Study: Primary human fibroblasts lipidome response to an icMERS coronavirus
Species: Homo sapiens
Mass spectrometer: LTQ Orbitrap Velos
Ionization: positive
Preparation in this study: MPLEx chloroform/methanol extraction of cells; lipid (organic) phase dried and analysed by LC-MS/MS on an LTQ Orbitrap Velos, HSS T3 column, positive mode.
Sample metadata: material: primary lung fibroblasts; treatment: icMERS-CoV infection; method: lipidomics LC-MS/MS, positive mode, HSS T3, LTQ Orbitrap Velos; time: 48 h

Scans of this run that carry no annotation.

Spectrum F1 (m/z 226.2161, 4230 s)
ProductMz | 68.010 | 86.028 | 94.062 | 100.136 | 109.096 | 123.142 | 138.145 | 139.072 | 140.139 | 141.094 | 142.086 | 150.178 | 152.201 | 155.141 | 156.022 | 163.049 | 164.185 | 166.157 | 167.105 | 180.176 | 181.111 | 182.954 | 184.156 | 184.988 | 191.116 | 193.167 | 208.220 | 209.222
int | 22 | 999 | 62 | 321 | 25 | 143 | 40 | 28 | 189 | 466 | 42 | 96 | 105 | 141 | 53 | 25 | 31 | 849 | 317 | 135 | 51 | 27 | 60 | 107 | 52 | 107 | 808 | 221

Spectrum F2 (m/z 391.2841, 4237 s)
ProductMz | 71.069 | 113.052 | 148.983 | 166.993 | 261.054 | 279.151 | 373.312
int | 123 | 299 | 999 | 214 | 154 | 928 | 38

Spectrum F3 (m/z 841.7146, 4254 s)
ProductMz | 184.023 | 559.494 | 571.622 | 585.582 | 599.688 | 781.729 | 782.873 | 823.867 | 824.830
int | 999 | 50 | 40 | 60 | 30 | 52 | 105 | 351 | 23

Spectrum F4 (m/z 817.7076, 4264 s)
ProductMz | 184.012 | 185.010 | 185.974 | 560.617 | 799.794
int | 999 | 210 | 72 | 25 | 243

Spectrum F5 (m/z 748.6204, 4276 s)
ProductMz | 184.017 | 364.383 | 607.802 | 713.877 | 730.866 | 731.857
int | 999 | 60 | 24 | 126 | 40 | 53

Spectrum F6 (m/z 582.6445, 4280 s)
ProductMz | 324.678 | 325.682 | 352.702 | 353.754 | 564.002
int | 65 | 87 | 35 | 56 | 999

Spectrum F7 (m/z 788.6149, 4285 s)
ProductMz | 183.993 | 185.013 | 769.866 | 770.908 | 771.866
int | 999 | 40 | 81 | 106 | 23

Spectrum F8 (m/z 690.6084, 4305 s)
ProductMz | 97.101 | 106.092 | 109.101 | 123.116 | 126.033 | 133.827 | 184.073 | 214.246 | 231.068 | 284.292 | 286.323 | 312.326 | 340.357 | 343.812 | 368.389 | 485.159 | 515.609 | 549.492 | 602.039
int | 34 | 28 | 44 | 34 | 29 | 25 | 170 | 26 | 30 | 39 | 29 | 671 | 999 | 28 | 71 | 29 | 30 | 33 | 30

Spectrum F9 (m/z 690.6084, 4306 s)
ProductMz | 284.357 | 312.320 | 326.362 | 340.376 | 354.424 | 356.379 | 365.409 | 371.405 | 395.377 | 424.514 | 532.724 | 549.675 | 591.110 | 602.784 | 606.734 | 630.727 | 631.581 | 632.696 | 633.861 | 644.627 | 654.843 | 656.040 | 668.712 | 671.821 | 672.753 | 673.840 | 681.202 | 682.396
int | 96 | 725 | 29 | 999 | 74 | 22 | 33 | 229 | 22 | 27 | 23 | 91 | 43 | 27 | 35 | 63 | 62 | 66 | 24 | 21 | 45 | 21 | 27 | 70 | 393 | 431 | 24 | 36

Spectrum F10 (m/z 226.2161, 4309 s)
ProductMz | 72.051 | 86.087 | 87.080 | 100.083 | 111.099 | 112.004 | 123.051 | 125.161 | 126.136 | 136.138 | 138.148 | 140.179 | 141.132 | 150.075 | 152.178 | 153.122 | 154.104 | 155.158 | 163.048 | 166.144 | 167.128 | 180.068 | 185.075 | 186.024 | 194.207 | 198.139 | 208.121 | 209.118
int | 498 | 999 | 61 | 408 | 29 | 34 | 162 | 30 | 44 | 62 | 108 | 183 | 177 | 78 | 148 | 30 | 106 | 185 | 37 | 670 | 211 | 200 | 50 | 46 | 57 | 38 | 623 | 120

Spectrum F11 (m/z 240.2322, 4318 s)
ProductMz | 86.053 | 100.064 | 122.121 | 124.066 | 136.144 | 137.153 | 140.150 | 141.181 | 150.091 | 151.164 | 154.146 | 155.092 | 164.090 | 166.095 | 168.152 | 170.152 | 180.107 | 181.115 | 181.998 | 194.170 | 195.144 | 198.046 | 207.245 | 208.170 | 212.081 | 222.151 | 223.119 | 235.132
int | 688 | 559 | 46 | 62 | 99 | 79 | 57 | 259 | 100 | 36 | 537 | 205 | 118 | 50 | 114 | 52 | 500 | 672 | 608 | 283 | 56 | 161 | 393 | 143 | 59 | 999 | 506 | 59

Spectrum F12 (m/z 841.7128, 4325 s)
ProductMz | 184.005 | 781.798 | 782.872 | 823.038 | 823.856 | 824.969
int | 999 | 27 | 91 | 23 | 425 | 21

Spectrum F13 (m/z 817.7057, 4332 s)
ProductMz | 184.016 | 185.014 | 186.020 | 799.842
int | 999 | 204 | 67 | 287

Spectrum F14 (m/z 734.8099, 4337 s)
ProductMz | 169.109 | 183.093 | 183.963 | 367.207 | 370.428 | 536.734 | 715.658 | 716.991 | 717.812
int | 26 | 22 | 205 | 21 | 27 | 30 | 24 | 225 | 999

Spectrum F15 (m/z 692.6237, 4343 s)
ProductMz | 181.171 | 184.087 | 325.373 | 369.326 | 370.354 | 371.372 | 384.476 | 508.767 | 562.740 | 634.660 | 637.001 | 646.888 | 656.850 | 674.138 | 674.975 | 675.803
int | 22 | 63 | 38 | 131 | 312 | 170 | 27 | 20 | 27 | 20 | 23 | 25 | 29 | 24 | 308 | 999

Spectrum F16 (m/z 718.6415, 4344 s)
ProductMz | 184.073 | 340.357 | 577.518
int | 645 | 999 | 45

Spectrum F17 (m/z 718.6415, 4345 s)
ProductMz | 183.993 | 340.334 | 351.300 | 369.357 | 370.374 | 371.383 | 577.598 | 699.978 | 700.834 | 701.756
int | 101 | 999 | 28 | 412 | 835 | 443 | 201 | 28 | 84 | 172

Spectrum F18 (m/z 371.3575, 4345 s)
ProductMz | 147.117 | 148.121 | 162.136 | 189.164 | 195.036 | 216.184 | 244.215 | 259.232 | 261.247 | 289.282 | 352.396 | 353.397 | 371.358
int | 8 | 7 | 10 | 5 | 9 | 6 | 14 | 8 | 8 | 5 | 11 | 7 | 999

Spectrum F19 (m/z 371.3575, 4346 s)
ProductMz | 135.103 | 136.116 | 147.038 | 148.143 | 150.123 | 161.164 | 162.095 | 176.187 | 204.174 | 205.201 | 217.170 | 218.225 | 230.138 | 234.211 | 235.219 | 243.194 | 244.226 | 245.215 | 258.256 | 259.199 | 261.253 | 274.310 | 288.332 | 289.325 | 314.142 | 315.379 | 353.334 | 355.126
int | 367 | 374 | 543 | 342 | 371 | 354 | 693 | 353 | 544 | 436 | 384 | 366 | 349 | 619 | 431 | 350 | 999 | 915 | 475 | 995 | 464 | 457 | 641 | 691 | 417 | 339 | 783 | 497

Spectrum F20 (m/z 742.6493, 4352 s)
ProductMz | 168.832 | 184.073 | 230.961 | 232.921 | 301.291 | 313.821 | 413.289 | 610.675 | 611.679 | 724.906
int | 152 | 681 | 165 | 162 | 172 | 155 | 178 | 587 | 999 | 167

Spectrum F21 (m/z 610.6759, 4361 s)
ProductMz | 282.316 | 283.320 | 296.332 | 297.335 | 298.338 | 300.327 | 301.330 | 324.363 | 325.367 | 338.379 | 339.382 | 352.395 | 353.398 | 354.401 | 356.389 | 357.392 | 590.662 | 591.665 | 592.669 | 608.671 | 610.678
int | 31 | 29 | 735 | 767 | 101 | 87 | 87 | 33 | 42 | 34 | 47 | 593 | 898 | 145 | 68 | 97 | 24 | 645 | 215 | 80 | 999

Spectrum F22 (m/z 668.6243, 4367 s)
ProductMz | 258.229 | 260.165 | 281.288 | 311.370 | 326.167 | 369.400 | 370.408 | 371.401 | 383.146 | 472.910 | 562.360 | 577.656 | 583.309 | 594.715 | 605.716 | 608.906 | 610.576 | 624.160 | 632.803 | 639.755 | 650.619 | 651.804 | 659.739
int | 25 | 34 | 29 | 43 | 28 | 445 | 999 | 637 | 22 | 20 | 22 | 29 | 30 | 47 | 20 | 22 | 105 | 40 | 26 | 31 | 268 | 173 | 36

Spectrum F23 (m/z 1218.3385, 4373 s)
ProductMz | 296.331 | 352.394 | 353.397 | 591.662 | 608.671 | 609.673 | 610.676 | 611.680
int | 25 | 25 | 23 | 24 | 450 | 999 | 661 | 107

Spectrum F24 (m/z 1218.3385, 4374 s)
ProductMz | 608.888 | 609.801 | 610.718
int | 505 | 999 | 419

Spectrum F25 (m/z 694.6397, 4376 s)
ProductMz | 184.213 | 282.319 | 327.204 | 369.398 | 370.358 | 371.340 | 457.478 | 590.922 | 634.737 | 636.537 | 659.673 | 676.708 | 677.712
int | 21 | 28 | 110 | 362 | 999 | 561 | 30 | 28 | 35 | 28 | 25 | 192 | 394

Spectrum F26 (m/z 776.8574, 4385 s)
ProductMz | 183.089 | 183.959 | 197.192 | 370.423 | 392.328 | 757.885 | 758.991 | 759.885
int | 28 | 24 | 24 | 25 | 50 | 39 | 180 | 999

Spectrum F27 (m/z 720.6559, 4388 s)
ProductMz | 184.005 | 184.956 | 273.253 | 351.296 | 352.423 | 353.377 | 369.391 | 370.380 | 371.321 | 380.420 | 384.433 | 562.681 | 577.663 | 579.680 | 580.446 | 590.726 | 595.433 | 608.821 | 660.664 | 662.570 | 674.715 | 684.027 | 685.803 | 688.685 | 690.618 | 702.220 | 702.915 | 703.793
int | 746 | 54 | 27 | 80 | 32 | 83 | 458 | 999 | 440 | 35 | 36 | 41 | 47 | 99 | 28 | 60 | 50 | 126 | 141 | 86 | 36 | 45 | 40 | 35 | 26 | 81 | 278 | 699

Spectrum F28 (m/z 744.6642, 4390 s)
ProductMz | 95.085 | 125.000 | 137.131 | 184.073 | 375.144 | 376.147 | 603.536
int | 31 | 22 | 22 | 999 | 58 | 43 | 150

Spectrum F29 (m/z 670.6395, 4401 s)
ProductMz | 163.202 | 223.121 | 303.310 | 366.430 | 369.365 | 386.767 | 418.314 | 441.732 | 468.486 | 477.520 | 501.597 | 524.639 | 537.646 | 553.734 | 557.118 | 558.735 | 584.048 | 593.933 | 607.623 | 610.580 | 611.561 | 634.698 | 635.447 | 647.287 | 648.859 | 652.682 | 653.625 | 654.528
int | 54 | 81 | 172 | 72 | 766 | 62 | 108 | 73 | 114 | 70 | 61 | 73 | 105 | 717 | 100 | 80 | 101 | 64 | 58 | 128 | 106 | 112 | 75 | 68 | 71 | 999 | 404 | 99

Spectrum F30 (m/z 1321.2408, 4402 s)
ProductMz | 582.604 | 694.704 | 708.860 | 709.794 | 710.885 | 736.828 | 737.870 | 738.615 | 911.747 | 1014.002 | 1065.691 | 1069.960 | 1107.131 | 1208.044 | 1226.366 | 1228.306 | 1234.026 | 1251.541 | 1259.443 | 1261.408 | 1263.547 | 1285.313 | 1302.636 | 1303.481 | 1304.104 | 1304.791 | 1311.945 | 1312.559
int | 223 | 332 | 224 | 102 | 314 | 136 | 222 | 103 | 147 | 103 | 137 | 94 | 79 | 86 | 144 | 117 | 88 | 96 | 109 | 272 | 153 | 322 | 752 | 999 | 236 | 152 | 82 | 134

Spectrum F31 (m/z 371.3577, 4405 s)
ProductMz | 135.052 | 136.026 | 147.050 | 161.060 | 162.108 | 175.099 | 176.073 | 189.108 | 190.211 | 203.142 | 204.149 | 215.173 | 216.154 | 220.275 | 230.248 | 234.191 | 243.151 | 244.203 | 245.186 | 248.208 | 258.223 | 259.236 | 260.209 | 274.243 | 288.271 | 289.267 | 314.331 | 371.358
int | 278 | 226 | 260 | 298 | 315 | 239 | 228 | 244 | 297 | 248 | 349 | 279 | 441 | 226 | 354 | 352 | 430 | 999 | 318 | 239 | 525 | 423 | 576 | 459 | 503 | 228 | 239 | 512

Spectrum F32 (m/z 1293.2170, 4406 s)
ProductMz | 545.292 | 653.513 | 662.742 | 666.668 | 680.691 | 681.929 | 727.914 | 746.951 | 959.469 | 1011.849 | 1015.793 | 1038.791 | 1041.841 | 1059.758 | 1081.874 | 1133.207 | 1162.961 | 1196.065 | 1201.368 | 1204.187 | 1205.179 | 1209.518 | 1247.308 | 1251.294 | 1257.375 | 1275.370 | 1276.303 | 1277.901
int | 75 | 160 | 87 | 146 | 87 | 72 | 126 | 75 | 103 | 76 | 79 | 73 | 264 | 130 | 139 | 90 | 177 | 107 | 88 | 74 | 203 | 114 | 145 | 72 | 185 | 999 | 148 | 128

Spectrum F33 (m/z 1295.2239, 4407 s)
ProductMz | 287.151 | 582.640 | 598.724 | 692.569 | 709.521 | 712.728 | 736.810 | 790.608 | 958.941 | 993.142 | 1039.930 | 1040.994 | 1042.917 | 1060.956 | 1086.141 | 1115.341 | 1124.067 | 1125.069 | 1148.350 | 1170.138 | 1193.403 | 1195.559 | 1219.305 | 1236.400 | 1259.406 | 1266.230 | 1277.454 | 1278.367
int | 140 | 153 | 124 | 120 | 580 | 105 | 196 | 170 | 148 | 229 | 294 | 461 | 523 | 490 | 164 | 223 | 124 | 145 | 283 | 149 | 130 | 185 | 109 | 102 | 336 | 124 | 999 | 319

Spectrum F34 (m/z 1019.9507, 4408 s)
ProductMz | 367.418 | 369.405 | 421.501 | 595.770 | 631.765 | 635.844 | 637.779 | 649.711 | 651.751 | 663.851 | 675.881 | 677.828 | 689.834 | 691.820 | 697.801 | 703.928 | 717.860 | 723.863 | 731.897 | 737.835 | 743.947 | 757.973 | 812.006 | 825.973 | 960.039 | 960.819 | 961.833 | 1002.140
int | 49 | 999 | 35 | 29 | 30 | 35 | 36 | 224 | 566 | 102 | 39 | 30 | 159 | 28 | 151 | 108 | 51 | 98 | 189 | 387 | 115 | 52 | 97 | 34 | 29 | 87 | 41 | 102

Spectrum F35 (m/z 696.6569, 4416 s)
ProductMz | 327.294 | 328.276 | 329.199 | 339.162 | 369.319 | 370.354 | 371.422 | 387.317 | 440.460 | 468.746 | 471.548 | 477.406 | 503.740 | 549.479 | 552.680 | 564.527 | 578.666 | 599.878 | 606.757 | 608.606 | 615.755 | 620.530 | 634.487 | 640.674 | 660.681 | 678.072 | 678.769 | 679.643
int | 70 | 154 | 152 | 45 | 276 | 999 | 877 | 42 | 111 | 44 | 44 | 44 | 45 | 50 | 45 | 43 | 48 | 46 | 42 | 61 | 51 | 75 | 42 | 47 | 50 | 129 | 607 | 366

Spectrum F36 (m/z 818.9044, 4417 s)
ProductMz | 268.300 | 282.316 | 296.331 | 297.335 | 324.363 | 352.394 | 492.551 | 506.566 | 507.569 | 510.561 | 520.582 | 534.598 | 535.601 | 538.592 | 548.613 | 549.617 | 562.629 | 563.632 | 566.623 | 567.627 | 576.644 | 590.660 | 591.664 | 594.655 | 800.896 | 801.899 | 802.898 | 818.906
int | 30 | 12 | 75 | 14 | 27 | 30 | 11 | 159 | 64 | 15 | 13 | 137 | 60 | 16 | 31 | 13 | 402 | 177 | 40 | 16 | 12 | 149 | 72 | 14 | 195 | 147 | 10 | 999

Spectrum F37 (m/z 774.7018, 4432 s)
ProductMz | 184.025 | 185.027 | 369.431 | 370.396 | 390.362 | 405.361 | 510.574 | 633.736 | 714.899 | 715.724 | 716.840 | 731.053 | 731.763 | 738.956 | 756.256 | 756.962 | 757.865
int | 999 | 23 | 495 | 716 | 105 | 24 | 29 | 50 | 23 | 22 | 28 | 24 | 24 | 25 | 79 | 137 | 368

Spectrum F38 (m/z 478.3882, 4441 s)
ProductMz | 123.080 | 167.155 | 169.219 | 193.043 | 208.212 | 210.995 | 235.232 | 296.238 | 347.274 | 365.283 | 374.275 | 384.213 | 385.351 | 404.415 | 415.374 | 418.385 | 419.433 | 420.374 | 421.409 | 432.801 | 433.507 | 436.397 | 442.420 | 451.536 | 460.475 | 461.449 | 462.248 | 470.140
int | 61 | 84 | 56 | 74 | 56 | 61 | 64 | 64 | 83 | 93 | 58 | 89 | 60 | 75 | 145 | 243 | 87 | 153 | 185 | 65 | 606 | 119 | 269 | 100 | 721 | 999 | 74 | 177

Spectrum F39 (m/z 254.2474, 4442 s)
ProductMz | 86.058 | 97.119 | 100.064 | 111.094 | 124.076 | 151.158 | 154.179 | 155.195 | 164.193 | 166.169 | 168.115 | 169.138 | 170.179 | 180.215 | 194.249 | 195.235 | 196.173 | 198.195 | 208.230 | 211.202 | 212.203 | 218.209 | 219.245 | 222.230 | 225.212 | 226.171 | 236.216 | 237.176
int | 446 | 43 | 670 | 66 | 68 | 61 | 48 | 61 | 195 | 144 | 779 | 215 | 76 | 148 | 194 | 222 | 139 | 137 | 251 | 43 | 140 | 57 | 79 | 62 | 75 | 122 | 999 | 348

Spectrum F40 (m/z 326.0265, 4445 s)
ProductMz | 110.968 | 132.140 | 137.012 | 140.130 | 181.065 | 199.199 | 200.056 | 211.247 | 213.007 | 236.175 | 238.202 | 240.194 | 251.273 | 252.177 | 253.117 | 263.905 | 266.009 | 267.075 | 268.091 | 280.691 | 281.303 | 283.270 | 284.272 | 291.199 | 292.200 | 307.332 | 308.252 | 309.322
int | 25 | 50 | 25 | 43 | 69 | 33 | 60 | 24 | 39 | 26 | 84 | 80 | 88 | 24 | 26 | 40 | 966 | 448 | 41 | 60 | 38 | 82 | 208 | 38 | 36 | 250 | 999 | 135

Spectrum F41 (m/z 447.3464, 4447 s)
ProductMz | 85.038 | 99.046 | 141.056 | 148.950 | 287.911 | 289.101 | 307.196 | 429.359 | 431.184
int | 230 | 165 | 872 | 67 | 29 | 999 | 376 | 35 | 25

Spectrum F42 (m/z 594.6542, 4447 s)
ProductMz | 338.378 | 356.389
int | 32 | 999

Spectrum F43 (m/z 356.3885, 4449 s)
ProductMz | 338.420
int | 999

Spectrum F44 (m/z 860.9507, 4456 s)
ProductMz | 211.057 | 370.419 | 842.834 | 843.904
int | 25 | 22 | 193 | 999

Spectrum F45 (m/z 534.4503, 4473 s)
ProductMz | 128.014 | 132.991 | 260.202 | 270.250 | 281.130 | 283.165 | 296.308 | 386.291 | 433.293 | 439.447 | 441.835 | 447.437 | 449.358 | 453.359 | 459.555 | 473.454 | 474.443 | 475.390 | 476.347 | 489.425 | 498.457 | 499.664 | 502.311 | 505.054 | 513.145 | 516.529 | 517.489 | 518.338
int | 60 | 52 | 45 | 48 | 51 | 45 | 153 | 50 | 46 | 162 | 88 | 67 | 76 | 94 | 62 | 131 | 287 | 77 | 216 | 83 | 92 | 111 | 89 | 116 | 60 | 999 | 644 | 46

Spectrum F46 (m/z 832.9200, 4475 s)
ProductMz | 108.970 | 137.057 | 169.098 | 184.073 | 185.077 | 221.111 | 274.002 | 302.079 | 311.880 | 313.817 | 380.264 | 391.456 | 403.820 | 408.217 | 485.481 | 515.149 | 540.871 | 676.423 | 685.170 | 750.527 | 773.608 | 832.929
int | 40 | 47 | 32 | 999 | 127 | 45 | 35 | 38 | 41 | 48 | 43 | 51 | 43 | 38 | 37 | 38 | 37 | 41 | 48 | 43 | 39 | 186

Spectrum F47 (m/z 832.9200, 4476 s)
ProductMz | 184.047 | 281.220 | 338.381 | 340.403 | 355.407 | 356.258 | 463.561 | 464.473 | 502.562 | 506.417 | 523.537 | 535.637 | 550.120 | 561.692 | 576.956 | 578.442 | 603.262 | 649.928 | 657.820 | 686.836 | 691.878 | 720.030 | 739.161 | 759.201 | 773.632 | 801.508 | 814.930 | 816.012
int | 316 | 62 | 60 | 66 | 88 | 113 | 107 | 129 | 81 | 72 | 56 | 94 | 89 | 54 | 73 | 69 | 59 | 75 | 56 | 91 | 179 | 91 | 71 | 70 | 354 | 63 | 999 | 959

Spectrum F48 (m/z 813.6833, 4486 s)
ProductMz | 184.010 | 753.863 | 754.867 | 755.668 | 795.751
int | 999 | 25 | 37 | 21 | 353

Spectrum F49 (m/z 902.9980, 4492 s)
ProductMz | 183.226 | 211.207 | 603.762 | 843.060 | 843.773 | 868.112 | 885.099 | 886.070
int | 26 | 23 | 115 | 20 | 34 | 27 | 306 | 999

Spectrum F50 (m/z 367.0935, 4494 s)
ProductMz | 95.085 | 95.943 | 109.101 | 135.115 | 177.164 | 242.732 | 248.200 | 265.052 | 275.849 | 297.815 | 339.304
int | 999 | 670 | 934 | 709 | 752 | 821 | 884 | 883 | 667 | 677 | 869

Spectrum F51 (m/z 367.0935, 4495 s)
ProductMz | 213.129 | 241.270 | 265.257 | 289.119 | 293.198 | 303.330 | 305.281 | 306.152 | 307.152 | 308.992 | 311.262 | 325.111 | 331.367 | 340.094 | 349.283 | 350.147
int | 21 | 21 | 25 | 20 | 23 | 20 | 25 | 21 | 60 | 999 | 30 | 26 | 52 | 348 | 338 | 43
